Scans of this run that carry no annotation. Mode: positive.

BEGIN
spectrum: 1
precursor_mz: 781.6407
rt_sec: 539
#m/z (Th),Abundance
211.201,121
285.242,157
289.180,143
313.274,208
335.216,322
469.276,999
470.279,153
553.298,418
554.301,134
601.442,260
603.458,139
620.456,152
778.474,199
779.490,417
END

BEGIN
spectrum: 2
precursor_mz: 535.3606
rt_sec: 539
#m/z (Th),Abundance
419.218,121
433.197,291
434.245,261
435.253,682
436.259,223
447.217,747
448.219,180
461.233,255
463.276,126
506.232,485
507.273,999
508.277,552
509.275,137
533.254,354
END

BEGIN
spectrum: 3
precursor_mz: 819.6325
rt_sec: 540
#m/z (Th),Abundance
185.050,263
263.162,245
313.275,330
374.198,301
375.208,317
384.278,250
469.274,483
667.400,334
781.509,593
782.531,305
783.461,254
815.510,258
816.533,267
817.484,999
END

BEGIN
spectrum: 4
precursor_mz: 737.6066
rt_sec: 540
#m/z (Th),Abundance
109.101,130
179.068,130
255.168,267
257.210,154
285.243,871
413.217,195
439.337,152
479.368,658
493.391,154
561.446,139
573.422,154
623.413,137
658.989,150
735.465,999
END

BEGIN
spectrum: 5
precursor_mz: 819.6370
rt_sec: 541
#m/z (Th),Abundance
127.038,371
285.243,376
335.223,322
349.196,363
467.369,347
469.272,417
493.409,285
667.405,409
670.380,289
735.423,343
775.458,285
781.507,553
782.508,388
817.488,999
END

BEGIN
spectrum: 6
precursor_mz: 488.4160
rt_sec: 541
#m/z (Th),Abundance
192.064,411
241.156,411
271.091,462
273.225,428
275.880,504
276.156,999
277.157,680
284.101,378
338.666,420
353.078,495
371.758,403
462.766,537
476.774,462
485.808,403
END

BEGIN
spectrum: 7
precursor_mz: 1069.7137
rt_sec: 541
#m/z (Th),Abundance
507.273,13
533.252,142
534.254,61
535.269,999
536.272,387
537.272,68
538.276,25
END

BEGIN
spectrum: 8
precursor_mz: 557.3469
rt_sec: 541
#m/z (Th),Abundance
131.087,621
147.119,634
243.110,567
264.270,634
277.223,594
282.142,797
361.004,580
379.153,594
413.750,608
416.974,540
541.249,662
554.628,608
555.300,999
555.369,554
END

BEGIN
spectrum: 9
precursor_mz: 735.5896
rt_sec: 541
#m/z (Th),Abundance
201.186,546
273.181,692
375.088,538
404.139,521
441.245,743
469.265,777
493.389,700
507.400,555
508.403,854
535.286,555
558.418,606
577.436,624
579.227,615
733.473,999
END

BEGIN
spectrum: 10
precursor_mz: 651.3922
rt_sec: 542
#m/z (Th),Abundance
491.243,394
492.245,155
501.226,177
502.227,123
503.203,54
505.254,104
535.226,163
536.237,61
546.213,46
550.256,999
551.261,395
552.264,86
563.229,79
564.234,52
END

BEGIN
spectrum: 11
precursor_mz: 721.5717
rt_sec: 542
#m/z (Th),Abundance
209.165,154
240.233,189
259.201,197
313.272,354
314.280,162
435.225,151
465.207,302
466.201,219
466.215,151
497.308,999
498.308,551
559.411,310
561.445,246
599.500,151
END

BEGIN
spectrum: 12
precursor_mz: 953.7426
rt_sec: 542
#m/z (Th),Abundance
107.086,138
313.268,241
457.268,151
488.333,999
490.334,140
591.484,189
659.360,555
660.360,226
697.329,257
698.347,241
775.429,140
791.529,195
891.507,143
951.580,410
END

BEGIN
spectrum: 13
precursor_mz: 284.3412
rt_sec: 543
#m/z (Th),Abundance
94.039,999
116.105,872
158.161,908
172.976,636
174.175,963
186.110,690
212.209,672
216.144,708
223.205,799
251.201,726
260.126,981
265.024,908
274.134,799
282.263,636
END

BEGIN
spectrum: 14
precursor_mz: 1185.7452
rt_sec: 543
#m/z (Th),Abundance
533.252,39
534.255,30
535.268,234
536.271,89
537.276,46
538.271,12
550.258,88
551.259,26
552.262,12
651.280,999
652.283,499
653.285,129
654.289,28
655.284,12
END

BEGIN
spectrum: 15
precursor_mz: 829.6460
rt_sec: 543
#m/z (Th),Abundance
183.796,413
313.271,999
507.404,687
509.232,396
519.301,753
591.312,491
647.369,391
661.393,508
662.395,469
702.430,502
793.505,413
811.497,575
825.514,525
827.498,809
END

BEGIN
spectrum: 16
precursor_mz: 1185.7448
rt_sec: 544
#m/z (Th),Abundance
227.123,23
533.249,60
534.258,81
535.268,245
536.118,23
536.273,159
537.281,28
550.254,101
551.258,82
552.253,60
579.295,30
651.280,999
652.281,573
653.286,119
END

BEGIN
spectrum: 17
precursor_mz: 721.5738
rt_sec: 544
#m/z (Th),Abundance
133.098,318
153.087,324
165.170,369
281.175,505
285.242,659
313.281,318
466.212,329
497.309,999
498.310,346
559.429,500
561.449,488
563.442,471
661.904,335
718.035,335
END

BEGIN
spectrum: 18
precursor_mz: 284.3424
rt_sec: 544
#m/z (Th),Abundance
95.084,550
97.103,612
113.962,625
186.985,462
195.063,512
212.929,487
227.870,737
264.141,462
268.307,999
269.305,475
282.283,487
END

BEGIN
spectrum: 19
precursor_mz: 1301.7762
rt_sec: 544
#m/z (Th),Abundance
430.934,43
485.256,38
538.378,36
553.270,45
647.398,45
651.280,999
652.196,38
652.281,438
653.285,110
654.289,51
796.384,35
953.591,36
1174.074,35
1233.693,35
END

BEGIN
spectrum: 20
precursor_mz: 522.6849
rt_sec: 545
#m/z (Th),Abundance
121.103,999
137.104,775
147.119,913
180.068,810
185.893,964
247.202,930
251.163,879
270.279,896
275.196,862
293.213,879
312.252,930
419.249,879
519.831,844
520.591,793
END

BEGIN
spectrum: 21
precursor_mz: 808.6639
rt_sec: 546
#m/z (Th),Abundance
243.079,250
285.240,263
313.274,334
335.223,259
469.273,341
495.292,548
497.309,266
519.289,237
551.284,214
721.449,344
722.453,298
804.495,558
805.502,999
806.505,532
END

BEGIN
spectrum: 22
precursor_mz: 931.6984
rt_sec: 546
#m/z (Th),Abundance
313.276,234
335.260,145
347.091,222
365.114,156
405.147,167
491.258,247
587.468,142
653.316,999
654.311,302
655.325,169
681.342,345
682.350,318
769.489,276
770.503,191
END

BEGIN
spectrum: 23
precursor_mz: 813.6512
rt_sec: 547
#m/z (Th),Abundance
262.165,448
418.284,432
469.263,731
482.310,503
497.309,606
502.348,425
519.291,999
520.297,779
535.284,614
587.438,559
667.414,543
809.534,834
810.535,511
811.514,582
END

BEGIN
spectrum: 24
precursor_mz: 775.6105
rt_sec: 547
#m/z (Th),Abundance
231.211,220
243.086,281
259.203,281
262.220,225
285.240,402
335.255,327
469.277,999
494.557,190
551.280,241
611.465,378
612.468,193
613.470,321
679.416,206
773.517,418
END

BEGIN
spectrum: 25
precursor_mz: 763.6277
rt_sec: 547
#m/z (Th),Abundance
285.247,779
311.257,546
313.268,565
321.212,572
336.918,616
351.251,484
362.924,477
463.340,522
469.267,999
505.382,484
584.435,496
601.445,565
746.487,528
761.488,553
END

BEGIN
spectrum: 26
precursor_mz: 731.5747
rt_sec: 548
#m/z (Th),Abundance
171.115,529
195.127,444
269.165,453
271.150,624
303.141,470
310.213,444
497.296,606
555.296,624
556.293,692
573.453,999
574.445,555
602.413,504
728.482,640
729.434,461
END

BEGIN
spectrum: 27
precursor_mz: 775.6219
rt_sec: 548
#m/z (Th),Abundance
259.204,393
261.225,466
285.239,859
331.180,466
333.237,538
367.239,388
469.276,999
551.285,771
595.452,364
601.463,340
611.462,533
612.473,475
617.452,383
771.488,407
END

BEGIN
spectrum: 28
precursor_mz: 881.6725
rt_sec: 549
#m/z (Th),Abundance
226.953,491
313.269,533
315.106,525
341.275,450
425.194,458
481.209,575
576.277,474
603.300,999
681.353,508
715.962,500
719.453,591
779.819,491
813.512,458
877.548,641
END

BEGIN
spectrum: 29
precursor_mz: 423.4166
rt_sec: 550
#m/z (Th),Abundance
62.072,613
111.127,759
242.205,626
267.099,759
288.925,999
299.193,600
331.166,693
334.082,613
335.120,613
371.704,693
390.152,892
391.222,626
392.238,613
394.729,600
END

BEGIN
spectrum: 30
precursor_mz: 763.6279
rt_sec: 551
#m/z (Th),Abundance
173.135,170
189.144,165
191.144,280
285.240,196
313.279,185
317.205,277
349.235,191
373.112,179
469.277,999
470.280,271
494.598,182
535.288,309
536.301,196
750.511,214
END

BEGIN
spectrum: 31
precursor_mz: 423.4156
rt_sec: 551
#m/z (Th),Abundance
121.098,792
139.150,895
140.914,913
186.887,844
192.955,861
199.029,792
243.023,810
271.156,792
285.246,878
291.161,878
318.194,861
385.253,878
391.217,861
421.296,999
END

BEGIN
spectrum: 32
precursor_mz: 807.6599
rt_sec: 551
#m/z (Th),Abundance
311.260,681
313.274,530
317.002,469
423.330,582
469.272,454
495.297,771
496.294,923
497.304,522
648.440,424
667.394,484
795.490,439
803.488,651
804.494,741
805.498,999
END

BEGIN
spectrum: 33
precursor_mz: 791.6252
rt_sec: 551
#m/z (Th),Abundance
285.242,810
313.273,629
482.287,784
483.275,715
551.278,620
553.297,973
581.310,568
609.447,999
611.472,646
663.412,681
664.406,706
745.460,706
746.450,844
788.495,715
END

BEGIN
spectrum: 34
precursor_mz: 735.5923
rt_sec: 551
#m/z (Th),Abundance
145.052,347
221.184,300
226.942,311
259.198,331
285.238,487
297.244,378
381.294,383
423.340,305
497.310,999
559.441,362
573.448,901
618.104,311
731.458,331
732.450,362
END

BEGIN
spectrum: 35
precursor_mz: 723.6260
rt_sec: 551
#m/z (Th),Abundance
119.085,161
159.118,160
161.131,174
229.212,151
259.204,276
285.239,357
286.243,115
333.239,158
367.228,113
543.447,115
561.451,999
562.453,535
687.490,127
721.478,117
END

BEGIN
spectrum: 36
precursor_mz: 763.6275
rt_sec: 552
#m/z (Th),Abundance
131.081,122
285.242,400
286.241,192
311.260,134
469.277,999
470.281,260
505.390,129
507.405,177
535.285,370
584.441,158
587.467,129
593.445,121
601.451,169
761.485,174
END

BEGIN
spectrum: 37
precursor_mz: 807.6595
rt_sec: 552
#m/z (Th),Abundance
211.207,270
361.235,477
469.276,617
495.290,769
498.315,251
551.311,264
553.298,219
579.312,261
585.450,312
645.462,223
709.449,258
803.478,331
804.486,283
805.500,999
END

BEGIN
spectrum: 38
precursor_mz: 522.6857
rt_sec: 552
#m/z (Th),Abundance
173.081,621
184.882,572
239.238,597
240.270,658
270.314,719
271.327,572
288.925,999
419.407,633
427.014,658
450.819,609
459.821,609
463.263,670
480.547,572
520.300,585
END

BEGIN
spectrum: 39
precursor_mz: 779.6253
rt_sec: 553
#m/z (Th),Abundance
185.041,225
301.089,835
373.110,477
385.182,443
469.277,999
470.278,285
528.288,227
541.297,691
611.378,209
612.385,374
641.387,267
644.376,286
761.480,518
762.487,327
END

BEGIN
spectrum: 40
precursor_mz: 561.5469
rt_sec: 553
#m/z (Th),Abundance
147.115,114
147.917,107
161.132,130
235.131,102
241.189,137
259.206,375
263.194,111
285.241,999
286.247,185
306.180,102
333.241,303
543.435,146
559.375,177
559.433,212
END

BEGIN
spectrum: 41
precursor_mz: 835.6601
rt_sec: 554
#m/z (Th),Abundance
215.183,271
353.261,250
363.210,301
389.229,330
470.291,250
581.287,542
735.434,246
763.500,618
764.496,999
765.504,262
785.488,258
831.490,334
832.453,271
833.545,449
END

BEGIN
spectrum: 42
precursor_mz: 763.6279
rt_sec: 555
#m/z (Th),Abundance
201.107,49
203.052,41
211.202,89
285.242,136
315.103,45
317.208,68
469.277,999
470.279,380
471.282,50
535.287,548
536.290,88
537.290,54
745.490,45
761.479,100
END

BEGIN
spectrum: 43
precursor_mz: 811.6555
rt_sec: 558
#m/z (Th),Abundance
211.206,119
313.276,91
349.144,97
361.238,128
365.229,431
373.107,91
469.275,999
470.279,342
580.307,96
583.301,240
587.430,141
807.523,993
808.526,878
809.530,370
END

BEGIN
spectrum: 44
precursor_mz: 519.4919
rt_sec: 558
#m/z (Th),Abundance
91.053,385
131.086,351
133.102,210
175.153,244
217.158,263
219.171,332
275.200,202
285.242,999
291.194,457
293.212,358
501.391,366
502.388,259
517.212,229
517.375,229
END

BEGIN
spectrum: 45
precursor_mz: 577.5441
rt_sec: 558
#m/z (Th),Abundance
109.099,166
173.133,152
203.141,182
257.187,196
275.198,447
276.204,180
285.241,999
286.244,150
287.239,136
349.236,431
350.241,279
559.431,419
560.441,131
561.439,133
END

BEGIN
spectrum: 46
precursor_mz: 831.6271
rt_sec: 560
#m/z (Th),Abundance
285.243,51
339.187,95
469.279,59
470.290,65
509.277,55
604.469,65
763.498,999
764.502,413
765.501,233
785.480,79
786.494,83
787.495,65
828.473,59
829.502,159
END

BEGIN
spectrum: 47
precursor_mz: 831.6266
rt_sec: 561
#m/z (Th),Abundance
233.973,66
313.272,99
463.233,93
469.275,126
470.278,97
589.493,80
743.436,82
763.500,999
764.502,500
765.501,80
785.473,130
786.507,85
828.431,70
829.506,254
END

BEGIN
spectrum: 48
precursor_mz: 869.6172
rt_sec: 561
#m/z (Th),Abundance
313.185,138
313.269,206
331.189,395
337.179,146
353.271,142
354.268,136
547.399,161
611.458,148
625.446,224
629.479,152
643.451,999
644.459,393
851.462,194
867.587,210
END

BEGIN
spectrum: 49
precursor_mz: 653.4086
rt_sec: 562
#m/z (Th),Abundance
221.105,95
465.229,141
466.227,121
479.257,119
480.249,244
481.253,96
503.243,173
510.265,109
537.238,111
565.245,999
566.245,385
567.244,193
650.462,115
651.289,189
END

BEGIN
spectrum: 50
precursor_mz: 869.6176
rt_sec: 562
#m/z (Th),Abundance
331.187,334
332.185,102
353.266,105
387.211,132
405.224,150
625.440,438
643.455,999
644.458,314
645.462,144
647.493,121
807.522,103
851.459,195
866.547,103
867.575,97
END

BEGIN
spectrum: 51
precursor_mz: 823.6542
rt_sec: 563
#m/z (Th),Abundance
301.090,445
317.191,430
466.534,576
470.272,430
533.265,408
541.306,467
569.327,511
737.461,408
756.498,452
777.483,496
779.461,445
819.522,824
820.525,474
821.506,999
END

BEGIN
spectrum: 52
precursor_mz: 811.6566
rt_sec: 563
#m/z (Th),Abundance
159.016,210
286.245,199
365.231,791
366.236,234
417.311,207
447.289,254
461.013,187
469.277,721
470.282,225
533.263,254
583.309,242
807.526,415
808.526,599
809.533,999
END

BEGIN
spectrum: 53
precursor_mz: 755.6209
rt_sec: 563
#m/z (Th),Abundance
111.078,339
181.045,516
237.106,344
285.237,382
301.088,999
373.116,344
385.182,650
443.202,382
457.204,488
469.278,899
470.285,406
541.295,679
583.351,435
737.480,454
END

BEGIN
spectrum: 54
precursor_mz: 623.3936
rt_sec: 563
#m/z (Th),Abundance
435.222,115
436.220,109
450.236,97
463.209,208
477.226,271
478.234,238
521.227,104
535.234,118
536.235,102
550.256,999
551.263,302
552.260,127
596.266,94
607.376,112
END

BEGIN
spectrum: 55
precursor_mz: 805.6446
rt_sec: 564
#m/z (Th),Abundance
185.044,509
285.240,377
321.216,339
333.214,471
371.169,382
469.279,632
497.313,999
551.273,490
561.461,316
581.336,368
677.384,947
678.392,344
802.478,401
803.485,481
END

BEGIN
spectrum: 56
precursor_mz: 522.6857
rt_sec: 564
#m/z (Th),Abundance
100.071,511
102.001,630
184.898,489
210.075,489
270.312,641
271.327,576
275.210,511
289.219,489
480.276,608
490.822,511
513.281,554
513.358,586
519.401,999
520.289,521
END

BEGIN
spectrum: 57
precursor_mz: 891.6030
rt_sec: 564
#m/z (Th),Abundance
158.976,401
185.039,260
227.102,354
307.721,276
470.487,312
578.243,411
583.255,999
584.254,442
635.208,354
755.504,343
823.527,307
857.423,260
878.194,260
891.607,281
END

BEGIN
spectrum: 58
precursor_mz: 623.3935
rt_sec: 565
#m/z (Th),Abundance
463.208,231
477.227,344
479.234,157
486.202,128
513.242,123
521.212,179
533.257,136
545.253,167
550.257,999
551.259,506
552.260,334
573.253,138
596.261,147
605.261,152
END

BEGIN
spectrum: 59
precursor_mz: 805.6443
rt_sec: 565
#m/z (Th),Abundance
226.952,291
285.244,276
301.089,379
333.203,329
351.247,298
469.274,752
497.311,655
533.273,269
551.281,495
553.293,273
637.407,348
677.386,999
678.387,382
787.522,263
END

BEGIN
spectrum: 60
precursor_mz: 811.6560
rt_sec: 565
#m/z (Th),Abundance
121.102,99
177.128,87
214.922,87
277.213,90
295.165,92
365.222,138
470.288,110
498.313,212
641.419,110
642.396,126
709.468,136
807.521,776
808.523,999
809.532,513
END

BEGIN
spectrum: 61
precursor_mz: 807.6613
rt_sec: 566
#m/z (Th),Abundance
239.235,57
301.086,62
313.270,67
333.201,156
495.291,118
497.307,354
498.310,71
551.281,181
552.282,63
567.313,68
719.441,58
759.469,55
787.502,59
805.506,999
END

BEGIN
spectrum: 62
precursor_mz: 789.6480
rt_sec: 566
#m/z (Th),Abundance
227.173,687
284.128,429
285.236,570
313.274,882
349.238,578
455.312,429
494.561,484
495.296,929
496.308,445
507.397,476
535.293,999
536.302,453
608.491,484
787.500,968
END

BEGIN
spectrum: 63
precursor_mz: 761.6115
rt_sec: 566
#m/z (Th),Abundance
133.098,589
145.099,567
275.197,537
285.240,500
291.188,500
311.257,999
469.274,627
507.261,694
507.398,522
533.272,858
577.445,656
585.449,604
603.459,724
747.505,530
END

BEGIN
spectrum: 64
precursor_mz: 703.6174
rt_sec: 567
#m/z (Th),Abundance
125.134,338
158.962,653
262.200,369
311.265,407
430.912,999
467.332,469
526.470,684
544.504,354
566.846,361
566.900,438
639.355,346
659.325,392
701.389,438
701.474,461
END

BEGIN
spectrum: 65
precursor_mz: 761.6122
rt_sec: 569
#m/z (Th),Abundance
211.201,212
285.240,196
309.244,86
311.253,92
313.272,141
315.190,193
469.274,999
470.284,290
471.282,165
505.390,96
533.272,376
534.277,105
585.448,91
603.461,167
END

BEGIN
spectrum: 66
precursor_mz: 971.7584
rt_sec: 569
#m/z (Th),Abundance
347.101,204
363.087,241
659.361,999
660.355,200
731.375,279
746.402,207
801.455,191
883.502,988
884.504,797
885.518,207
953.571,486
954.579,282
955.580,211
969.589,204
END

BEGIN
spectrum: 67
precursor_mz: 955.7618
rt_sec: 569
#m/z (Th),Abundance
189.124,427
309.239,442
313.274,580
315.268,511
492.555,427
655.322,465
659.362,999
660.360,587
699.362,946
705.353,511
793.538,442
868.429,549
952.585,549
953.588,442
END

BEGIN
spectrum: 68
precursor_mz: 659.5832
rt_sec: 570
#m/z (Th),Abundance
184.888,446
191.100,485
250.894,456
272.196,427
313.268,708
378.223,504
388.855,495
494.770,495
542.708,465
638.530,601
657.361,999
657.397,863
657.486,718
657.578,543
END

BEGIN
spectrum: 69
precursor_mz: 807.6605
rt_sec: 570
#m/z (Th),Abundance
333.204,80
495.290,120
497.309,210
498.307,63
551.279,107
552.285,60
567.312,55
679.405,110
680.409,68
719.434,138
759.465,118
760.466,63
787.502,44
805.506,999
END

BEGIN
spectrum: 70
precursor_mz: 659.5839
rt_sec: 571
#m/z (Th),Abundance
161.058,523
175.132,436
194.125,446
206.042,504
206.122,446
256.161,504
477.331,543
494.381,853
535.283,504
643.297,514
646.152,611
653.937,456
656.502,999
657.371,475
END

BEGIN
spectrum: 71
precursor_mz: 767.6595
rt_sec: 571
#m/z (Th),Abundance
275.196,396
311.257,499
313.271,999
314.272,275
413.213,331
507.400,958
508.402,320
585.451,584
586.454,298
603.456,391
749.521,337
763.494,272
764.488,203
765.515,342
END

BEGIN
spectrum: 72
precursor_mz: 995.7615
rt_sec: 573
#m/z (Th),Abundance
463.138,278
659.369,762
660.358,561
789.505,520
791.550,255
825.459,401
826.467,999
827.469,283
866.502,255
883.495,278
907.500,971
908.515,597
977.593,374
978.582,520
END

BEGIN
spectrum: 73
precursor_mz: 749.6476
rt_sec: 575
#m/z (Th),Abundance
107.084,127
193.117,93
259.204,128
269.176,86
311.255,84
313.270,258
314.273,89
333.243,171
587.467,662
588.476,280
589.475,101
695.488,111
714.488,104
747.524,999
END

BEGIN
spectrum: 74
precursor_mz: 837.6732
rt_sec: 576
#m/z (Th),Abundance
158.958,446
226.950,466
243.089,425
391.241,419
469.273,520
611.459,999
612.459,486
659.490,405
669.410,479
721.447,439
833.528,459
834.541,661
835.430,574
835.545,527
END

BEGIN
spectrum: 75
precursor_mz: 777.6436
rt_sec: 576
#m/z (Th),Abundance
119.085,304
145.054,353
226.952,440
297.249,320
481.278,576
482.281,603
493.387,380
497.293,418
507.399,999
605.482,435
606.481,396
613.474,310
693.418,369
733.443,445
END

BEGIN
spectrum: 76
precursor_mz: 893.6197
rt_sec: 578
#m/z (Th),Abundance
168.951,220
270.983,229
286.980,217
387.029,256
472.134,301
583.255,999
584.263,214
639.232,217
655.278,545
656.284,277
697.323,274
875.452,295
876.483,211
891.455,424
END

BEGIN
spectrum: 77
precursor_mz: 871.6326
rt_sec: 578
#m/z (Th),Abundance
313.270,277
315.189,187
333.212,291
389.231,192
611.467,999
612.467,340
627.461,370
645.472,408
646.474,187
805.514,309
837.489,478
838.474,178
853.470,325
869.602,203
END

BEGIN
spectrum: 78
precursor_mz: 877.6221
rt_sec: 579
#m/z (Th),Abundance
320.157,500
373.240,500
389.956,491
466.539,754
494.572,491
583.255,999
584.250,500
585.267,735
621.230,527
645.463,590
805.516,608
806.510,699
855.505,545
856.486,527
END

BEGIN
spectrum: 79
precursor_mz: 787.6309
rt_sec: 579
#m/z (Th),Abundance
159.122,614
193.117,735
228.132,614
286.262,735
313.273,999
315.276,795
317.208,650
350.253,698
507.250,819
509.269,891
520.302,999
561.181,650
605.482,638
611.465,855
END

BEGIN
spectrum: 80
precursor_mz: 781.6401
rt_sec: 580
#m/z (Th),Abundance
285.239,209
313.268,386
465.211,207
469.276,492
541.296,200
602.543,256
603.464,198
652.407,200
685.408,200
693.415,999
694.427,520
763.497,224
764.495,256
779.500,501
END

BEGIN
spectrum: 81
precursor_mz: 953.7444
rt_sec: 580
#m/z (Th),Abundance
179.145,557
183.138,701
260.820,500
313.272,654
338.282,557
465.197,528
512.409,490
659.358,999
660.361,615
698.346,509
791.536,903
792.514,634
872.500,471
951.540,730
END

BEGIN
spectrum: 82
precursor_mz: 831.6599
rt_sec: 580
#m/z (Th),Abundance
107.086,513
275.202,596
313.272,971
349.235,684
357.211,458
521.304,623
587.461,784
606.489,475
611.461,668
705.415,883
717.447,464
745.442,999
785.486,651
815.484,464
END

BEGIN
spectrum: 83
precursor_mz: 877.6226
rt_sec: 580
#m/z (Th),Abundance
175.114,342
259.077,314
270.982,395
276.114,296
331.037,331
485.778,302
546.317,383
583.251,999
584.267,709
608.881,337
648.492,348
875.112,331
875.476,424
875.520,366
END

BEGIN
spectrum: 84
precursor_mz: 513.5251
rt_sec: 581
#m/z (Th),Abundance
135.119,500
167.176,451
172.956,451
181.019,576
226.964,461
272.926,423
302.064,423
366.150,576
401.232,423
472.782,490
495.276,500
509.586,538
510.852,999
511.381,653
END

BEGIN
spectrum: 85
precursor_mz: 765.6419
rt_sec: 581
#m/z (Th),Abundance
285.240,390
313.274,458
319.221,507
469.279,999
497.300,336
507.262,575
507.404,361
533.283,370
537.299,809
585.456,429
586.454,507
587.458,439
762.470,312
763.500,707
END

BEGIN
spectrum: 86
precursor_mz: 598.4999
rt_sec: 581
#m/z (Th),Abundance
175.071,340
285.018,397
285.240,801
292.212,333
373.181,545
440.338,333
454.282,347
463.798,368
579.320,368
583.562,390
595.380,999
596.384,425
596.594,347
596.915,368
END

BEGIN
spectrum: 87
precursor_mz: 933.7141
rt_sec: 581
#m/z (Th),Abundance
277.208,274
311.257,322
313.273,999
314.275,334
351.253,472
352.254,322
589.479,776
590.478,626
607.495,527
608.494,326
655.322,309
656.323,424
681.349,622
682.346,352
END

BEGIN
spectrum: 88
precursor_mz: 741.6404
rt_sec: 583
#m/z (Th),Abundance
229.144,325
269.175,119
277.215,136
285.240,999
286.242,162
351.252,176
439.340,424
440.347,137
479.373,586
480.375,140
561.451,230
562.450,152
579.461,152
723.494,89
END

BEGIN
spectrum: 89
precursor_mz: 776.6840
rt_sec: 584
#m/z (Th),Abundance
285.240,406
301.088,295
335.260,163
371.168,174
373.111,224
469.275,683
541.298,565
563.474,212
597.359,212
652.411,146
693.419,999
694.417,155
763.497,293
764.501,156
END

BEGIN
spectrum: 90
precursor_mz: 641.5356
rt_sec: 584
#m/z (Th),Abundance
177.126,132
229.155,99
269.174,139
285.242,610
286.246,172
287.242,103
413.216,415
414.220,99
479.372,999
480.375,500
481.381,121
623.415,139
624.414,96
639.410,195
END

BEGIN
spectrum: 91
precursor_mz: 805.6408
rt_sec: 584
#m/z (Th),Abundance
285.240,439
331.185,338
340.192,425
467.378,357
497.308,975
523.320,377
549.262,671
551.276,323
629.481,347
675.367,377
677.386,425
761.484,323
801.556,347
803.486,999
END

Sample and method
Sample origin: Cyanobacteria
MS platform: maXis
Preparation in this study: Cyanobacterial extracts fractionated in 96-well plates, analyzed by LC-ESI-qToF MS/MS on a maXis instrument.
Method: LC-ESI-qToF MS/MS, maXis
Dataset: Cyanobacteria
